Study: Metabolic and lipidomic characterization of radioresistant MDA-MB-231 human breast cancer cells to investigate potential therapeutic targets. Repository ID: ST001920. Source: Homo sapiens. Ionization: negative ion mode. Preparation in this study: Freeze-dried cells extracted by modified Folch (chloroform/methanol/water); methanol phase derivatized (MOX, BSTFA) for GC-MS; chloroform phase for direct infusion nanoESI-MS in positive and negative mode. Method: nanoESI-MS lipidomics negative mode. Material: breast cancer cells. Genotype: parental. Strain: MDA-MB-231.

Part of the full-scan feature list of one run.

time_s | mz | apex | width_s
101 | 859.6 | 2.2e3 | 5
101 | 484.5 | 2.2e3 | 2
101 | 552.1 | 3.6e3 | 7
101 | 589.1 | 3.4e3 | 10
101 | 600.0 | 3.3e3 | 7
101 | 773.6 | 3.0e3 | 5
101 | 777.6 | 2.9e3 | 1
101 | 510.0 | 2.7e3 | 7
101 | 791.3 | 2.6e3 | 4
101 | 813.6 | 2.3e3 | 2
101 | 1069.0 | 2.2e3 | 4
102 | 610.0 | 5.5e3 | 6
102 | 888.6 | 4.2e3 | 8
102 | 886.8 | 4.1e3 | 1
102 | 864.6 | 4.0e3 | 2
102 | 617.2 | 3.7e3 | 9
102 | 836.9 | 2.9e3 | 1
102 | 639.8 | 2.7e3 | 5
102 | 1013.4 | 2.5e3 | 3
102 | 746.5 | 2.3e3 | 6
102 | 539.3 | 4.7e3 | 2
102 | 784.1 | 4.0e3 | 16
102 | 810.6 | 3.7e3 | 12
102 | 818.1 | 2.9e3 | 1
102 | 766.5 | 2.6e3 | 7
102 | 1067.0 | 2.6e3 | 1
102 | 615.8 | 5.1e3 | 3
102 | 758.2 | 4.2e3 | 11
102 | 592.4 | 3.6e3 | 1
102 | 844.5 | 2.4e3 | 4
102 | 888.9 | 2.4e3 | 1
102 | 644.0 | 2.2e3 | 6
102 | 790.4 | 5.2e3 | 4
102 | 511.0 | 4.4e3 | 6
102 | 1012.7 | 2.4e3 | 3
102 | 578.2 | 5.1e3 | 2
102 | 558.6 | 4.9e3 | 5
102 | 509.0 | 4.7e3 | 8
102 | 834.4 | 3.4e3 | 10
102 | 606.2 | 2.9e3 | 7
